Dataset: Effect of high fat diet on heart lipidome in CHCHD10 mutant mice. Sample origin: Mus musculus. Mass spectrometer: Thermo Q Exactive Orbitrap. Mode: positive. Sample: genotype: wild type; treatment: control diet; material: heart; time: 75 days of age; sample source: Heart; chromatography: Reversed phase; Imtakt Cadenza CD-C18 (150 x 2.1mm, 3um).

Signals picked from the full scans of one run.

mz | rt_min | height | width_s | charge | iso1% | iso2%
560.310 | 6.08 | 1.1e7 | 6 | 1 | 27 | 6
444.367 | 6.08 | 8.3e6 | 14 | 1 | 27 | -
522.355 | 6.10 | 3.6e8 | 8 | 1 | 29 | 5
1043.701 | 6.10 | 8.0e6 | 5 | 1 | 63 | 16
1039.667 | 6.11 | 1.1e7 | 6 | 1 | 61 | 21
1017.685 | 6.13 | 4.5e7 | 7 | 1 | 57 | 21
496.339 | 6.15 | 2.2e9 | 9 | 1 | 27 | 5
991.670 | 6.15 | 2.3e8 | 7 | 1 | 55 | 17
1013.652 | 6.15 | 4.0e7 | 9 | 1 | 51 | 20
478.327 | 6.15 | 7.7e6 | 7 | 1 | 28 | -
518.321 | 6.19 | 6.5e7 | 12 | 1 | 26 | 3
452.372 | 6.19 | 1.7e7 | 9 | 1 | 28 | 5
1029.626 | 6.19 | 6.2e6 | 7 | 1 | 49 | 50
534.294 | 6.21 | 2.1e7 | 12 | 1 | 27 | 7
470.383 | 6.21 | 1.4e7 | 13 | - | - | -
1024.729 | 6.25 | 2.5e7 | 6 | 1 | 53 | 19
1046.711 | 6.25 | 7.2e6 | 8 | 1 | 56 | 19
529.398 | 6.29 | 4.8e8 | 8 | 1 | 28 | 5
528.392 | 6.29 | 3.3e7 | 8 | - | - | -
551.380 | 6.29 | 2.6e7 | 9 | 1 | 29 | 5
1057.789 | 6.29 | 1.2e7 | 7 | 1 | 52 | 19
567.354 | 6.29 | 9.4e6 | 9 | 1 | 27 | 7
487.352 | 6.29 | 7.0e6 | 8 | - | - | -
1050.745 | 6.31 | 2.5e7 | 7 | 1 | 56 | 17
548.370 | 6.31 | 1.2e7 | 8 | 1 | 36 | 19
1072.727 | 6.31 | 7.1e6 | 7 | 1 | 64 | 21
522.355 | 6.33 | 5.7e8 | 8 | 1 | 28 | 5
544.336 | 6.33 | 3.7e7 | 10 | 1 | 27 | 4
1043.701 | 6.33 | 1.6e7 | 6 | 1 | 60 | 23
560.310 | 6.35 | 1.3e7 | 9 | 1 | 28 | 8
454.292 | 6.37 | 4.0e7 | 8 | 1 | 23 | 3
476.274 | 6.38 | 6.6e6 | 8 | 1 | 24 | 3
487.352 | 6.50 | 7.4e7 | 8 | 1 | 26 | 4
509.334 | 6.50 | 1.1e7 | 8 | 1 | 24 | 4
480.310 | 6.54 | 5.9e7 | 9 | 1 | 25 | 4
548.370 | 6.54 | 1.3e7 | 9 | 1 | 32 | -
502.290 | 6.54 | 8.0e6 | 9 | 1 | 25 | 5
480.344 | 6.58 | 1.5e8 | 8 | 1 | 27 | 5
502.326 | 6.58 | 8.6e6 | 8 | 1 | 25 | 5
583.323 | 6.60 | 1.6e7 | 8 | 1 | 30 | 6
601.334 | 6.60 | 1.0e7 | 8 | 1 | 32 | 7
654.331 | 6.68 | 3.9e7 | 8 | 1 | 37 | 8
637.305 | 6.68 | 3.2e7 | 8 | 1 | 37 | 8
682.363 | 6.68 | 1.9e7 | 8 | 1 | 38 | 9
352.320 | 6.70 | 8.4e6 | 9 | 1 | 24 | 3
482.360 | 6.74 | 1.5e7 | 10 | 1 | 27 | 4
506.360 | 6.74 | 1.2e7 | 8 | 1 | 30 | 5
510.355 | 6.76 | 2.0e7 | 10 | 1 | 29 | 5
452.373 | 6.77 | 7.1e6 | 10 | 1 | 30 | 4
508.376 | 6.87 | 9.1e6 | 8 | 1 | 28 | 4
438.298 | 6.89 | 3.0e7 | 8 | 1 | 24 | 4
400.378 | 6.93 | 9.3e6 | 8 | 1 | 27 | 4
428.373 | 6.99 | 2.4e7 | 10 | 1 | 27 | 3
454.389 | 7.05 | 8.1e7 | 10 | 1 | 31 | 5
464.313 | 7.05 | 1.9e7 | 10 | 1 | 25 | 4
298.347 | 7.11 | 6.3e6 | 10 | 1 | 22 | 3
524.371 | 7.15 | 3.0e7 | 9 | 1 | 29 | 5
547.355 | 7.44 | 2.4e7 | 13 | - | - | -
562.326 | 7.44 | 2.3e7 | 13 | - | - | -
524.371 | 7.46 | 1.7e9 | 9 | 1 | 29 | 6
1047.733 | 7.46 | 1.5e8 | 8 | 1 | 60 | 19
1069.715 | 7.46 | 4.0e7 | 8 | 1 | 62 | 20
546.352 | 7.49 | 8.1e7 | 13 | - | - | -
563.330 | 7.49 | 6.3e6 | 13 | - | - | -
550.386 | 7.53 | 1.4e7 | 8 | 1 | 32 | 7
784.577 | 7.61 | 9.6e6 | 8 | 1 | 49 | 13
740.551 | 7.75 | 1.7e7 | 8 | 1 | 41 | 10
482.324 | 7.77 | 2.0e8 | 9 | 1 | 26 | 4
963.639 | 7.77 | 3.2e7 | 8 | 1 | 55 | 15
504.305 | 7.77 | 2.7e7 | 13 | 1 | 26 | 4
985.621 | 7.77 | 1.1e7 | 9 | 1 | 51 | 16
520.280 | 7.77 | 7.1e6 | 9 | 1 | 27 | 7
696.525 | 7.88 | 2.1e7 | 8 | 1 | 41 | 10
652.500 | 8.05 | 2.1e7 | 9 | 1 | 39 | 9
608.474 | 8.21 | 1.7e7 | 9 | 1 | 37 | 8
538.387 | 8.27 | 6.4e6 | 11 | 1 | 30 | 6
431.384 | 8.29 | 1.0e7 | 8 | 1 | 26 | 4
408.308 | 8.33 | 1.4e7 | 10 | 1 | 26 | 3
885.367 | 8.37 | 1.1e7 | 8 | 1 | 56 | 18
902.394 | 8.37 | 9.0e6 | 8 | 1 | 59 | 18
564.447 | 8.39 | 1.4e7 | 10 | 1 | 34 | 7
466.329 | 8.47 | 2.0e7 | 10 | 1 | 26 | 4
456.405 | 8.47 | 1.5e7 | 10 | 1 | 30 | 5
482.420 | 8.47 | 1.3e7 | 10 | 1 | 31 | 6
520.421 | 8.59 | 7.6e6 | 9 | 1 | 32 | 6
408.308 | 8.74 | 1.4e7 | 8 | 1 | 25 | 3
565.365 | 8.94 | 6.6e6 | 10 | 1 | 34 | 5
675.675 | 12.42 | 4.1e7 | 10 | 1 | 49 | 12
338.341 | 12.44 | 8.0e7 | 10 | 1 | 24 | 3
828.553 | 12.62 | 1.6e7 | 20 | 1 | 54 | 15
878.568 | 13.01 | 2.8e7 | 12 | 1 | 58 | 18
804.553 | 13.19 | 1.3e7 | 14 | 1 | 51 | 15
778.537 | 13.50 | 3.4e7 | 13 | 1 | 51 | -
780.550 | 13.62 | 1.3e7 | 14 | 1 | 47 | 12
854.567 | 13.64 | 6.4e7 | 12 | 1 | 54 | 16
804.552 | 13.69 | 1.1e8 | 20 | 1 | 50 | 14
826.533 | 13.69 | 9.7e6 | 20 | 1 | 51 | 16
701.557 | 14.11 | 1.9e7 | 13 | 1 | 42 | -
754.536 | 14.11 | 1.9e7 | 12 | 1 | 47 | 13
868.523 | 14.11 | 1.7e7 | 20 | 1 | 60 | 23
830.567 | 14.19 | 2.7e9 | 14 | 1 | 53 | 16
852.548 | 14.19 | 7.4e7 | 20 | 1 | 55 | 17
859.530 | 14.34 | 7.6e6 | 13 | 1 | 64 | 25
780.552 | 14.36 | 9.1e7 | 17 | 1 | 49 | 14
876.557 | 14.36 | 1.7e7 | 12 | 1 | 49 | 19
599.502 | 14.36 | 1.6e7 | 12 | 1 | 43 | 9
881.513 | 14.36 | 8.3e6 | 10 | 1 | 53 | 14
812.519 | 14.44 | 8.0e6 | 10 | 1 | 55 | -
625.518 | 14.48 | 2.0e7 | 13 | 1 | 44 | 11
907.528 | 14.48 | 1.3e7 | 14 | 1 | 49 | 17
885.546 | 14.48 | 1.1e7 | 13 | 1 | 52 | 17
902.573 | 14.50 | 2.7e7 | 12 | 1 | 52 | 18
804.552 | 14.52 | 6.2e7 | 13 | 1 | 52 | -
762.505 | 14.52 | 2.6e7 | 12 | 1 | 47 | 14
730.536 | 14.53 | 3.5e7 | 13 | 1 | 44 | 11
880.583 | 14.57 | 1.4e7 | 12 | 1 | 57 | 21
792.552 | 14.75 | 5.2e7 | 13 | 1 | 50 | 15
856.583 | 14.79 | 4.9e7 | 14 | 1 | 55 | 17
806.568 | 14.85 | 9.2e8 | 13 | 1 | 51 | 15
828.549 | 14.85 | 5.3e7 | 14 | 1 | 50 | -
844.523 | 14.87 | 1.3e7 | 14 | 1 | 50 | 22
878.571 | 14.89 | 8.0e6 | 15 | 1 | 50 | -
601.518 | 14.90 | 7.2e6 | 13 | 1 | 39 | 11
832.582 | 14.98 | 8.8e7 | 13 | 1 | 52 | 15
818.567 | 14.98 | 2.8e7 | 17 | 1 | 52 | 18
764.558 | 15.00 | 6.8e6 | 13 | 1 | 48 | 15
756.552 | 15.02 | 7.3e7 | 26 | 1 | 48 | 12
788.521 | 15.04 | 2.1e8 | 12 | 1 | 50 | 14
780.553 | 15.04 | 5.0e7 | 15 | 1 | 52 | -
810.502 | 15.04 | 2.7e7 | 14 | 1 | 50 | 14
826.476 | 15.06 | 6.9e6 | 13 | 1 | 52 | 23
610.576 | 15.08 | 7.5e6 | 13 | 1 | 44 | 10
689.558 | 15.10 | 3.0e7 | 10 | 1 | 43 | 10
738.506 | 15.23 | 6.5e6 | 13 | 1 | 50 | 15
782.568 | 15.31 | 4.5e8 | 13 | 1 | 49 | 13
804.550 | 15.31 | 3.1e7 | 15 | 1 | 47 | -
814.573 | 15.31 | 2.0e7 | 13 | 1 | 56 | 15
852.557 | 15.31 | 7.9e6 | 14 | 1 | 45 | -
820.523 | 15.31 | 6.5e6 | 14 | 1 | 50 | 30
570.546 | 15.33 | 1.7e7 | 10 | 1 | 37 | 9
847.602 | 15.33 | 9.7e6 | 13 | 1 | 48 | 15
768.553 | 15.43 | 2.5e7 | 12 | 1 | 48 | 13
575.503 | 15.47 | 2.4e7 | 13 | 1 | 39 | 8
764.543 | 15.47 | 1.8e7 | 11 | 1 | 43 | 11
882.599 | 15.47 | 1.4e7 | 13 | 1 | 57 | 18
769.499 | 15.47 | 1.1e7 | 12 | 1 | 41 | 12
747.516 | 15.47 | 6.8e6 | 13 | 1 | 43 | 12
531.407 | 15.53 | 1.4e7 | 22 | 1 | 34 | 5
719.569 | 15.53 | 8.8e6 | 12 | 1 | 45 | 11
794.568 | 15.62 | 1.8e7 | 16 | 1 | 51 | 15
816.588 | 15.64 | 9.0e6 | 13 | 1 | 49 | 14
814.537 | 15.64 | 8.4e6 | 13 | 1 | 51 | 28
788.558 | 15.64 | 8.3e6 | 14 | 1 | 51 | -
764.521 | 15.72 | 3.2e7 | 12 | 1 | 49 | 15
755.555 | 15.72 | 3.0e7 | 14 | - | - | -
858.599 | 15.72 | 2.6e7 | 12 | 1 | 55 | 16
756.554 | 15.76 | 5.6e7 | 13 | 1 | 44 | -
776.558 | 15.78 | 6.5e6 | 9 | 1 | 31 | 9
854.565 | 15.80 | 1.9e7 | 8 | 1 | 56 | -
744.552 | 15.82 | 1.6e7 | 10 | 1 | 44 | 11
844.524 | 15.84 | 1.2e7 | 7 | 1 | 52 | 24
790.538 | 15.84 | 7.0e6 | 10 | 1 | 44 | -
828.549 | 15.86 | 5.5e7 | 14 | 1 | 48 | -
806.568 | 15.99 | 8.4e9 | 16 | 1 | 52 | 15
570.547 | 16.05 | 2.7e7 | 11 | 1 | 42 | 11
759.588 | 16.07 | 1.4e7 | 11 | 1 | 46 | -
832.583 | 16.14 | 1.3e9 | 14 | 1 | 54 | 16
928.590 | 16.14 | 3.1e7 | 11 | 1 | 54 | 19
651.534 | 16.14 | 2.2e7 | 10 | 1 | 46 | 12
911.561 | 16.14 | 1.3e7 | 10 | 1 | 55 | 19
770.567 | 16.14 | 8.1e6 | 16 | 1 | 36 | -
740.521 | 16.16 | 1.3e7 | 12 | 1 | 45 | -
772.526 | 16.22 | 4.8e7 | 12 | 1 | 52 | 15
854.564 | 16.22 | 1.7e7 | 14 | 1 | 60 | 17
706.537 | 16.34 | 1.7e8 | 12 | 1 | 42 | 10
725.555 | 16.34 | 2.6e7 | 9 | 1 | 44 | 9
703.574 | 16.39 | 9.5e8 | 12 | 1 | 45 | 11
858.599 | 16.41 | 6.8e7 | 10 | 1 | 58 | 17
794.567 | 16.41 | 7.2e6 | 14 | 1 | 47 | 26
858.527 | 16.43 | 1.4e7 | 10 | 1 | 54 | 18
651.534 | 16.45 | 9.8e6 | 11 | 1 | 56 | 16
836.542 | 16.47 | 4.4e8 | 10 | 1 | 54 | 16
732.553 | 16.47 | 2.0e8 | 13 | 1 | 46 | 12
738.646 | 16.49 | 2.0e8 | 10 | 1 | 44 | 11
737.640 | 16.49 | 8.6e6 | 10 | - | - | -
804.550 | 16.53 | 2.7e7 | 10 | 1 | 42 | -
782.568 | 16.59 | 5.5e9 | 14 | 1 | 49 | 13
782.471 | 16.62 | 1.1e7 | 10 | 1 | 53 | -
627.534 | 16.66 | 3.4e8 | 13 | 1 | 45 | 11
887.563 | 16.68 | 1.7e8 | 13 | 1 | 53 | 17
729.590 | 16.68 | 6.7e7 | 13 | 1 | 47 | 12
909.545 | 16.68 | 1.0e7 | 9 | 1 | 49 | 9
808.583 | 16.70 | 2.2e9 | 13 | 1 | 50 | 14
904.589 | 16.70 | 3.7e8 | 13 | 1 | 54 | 17
820.583 | 16.70 | 2.8e7 | 13 | 1 | 52 | 14
623.503 | 16.76 | 2.2e7 | 9 | 1 | 44 | 11
764.522 | 16.78 | 1.5e9 | 10 | 1 | 48 | 13
834.599 | 16.78 | 1.0e8 | 13 | 1 | 54 | 16
930.604 | 16.78 | 9.3e6 | 13 | 1 | 45 | -
786.503 | 16.80 | 9.1e6 | 9 | 1 | 42 | 18
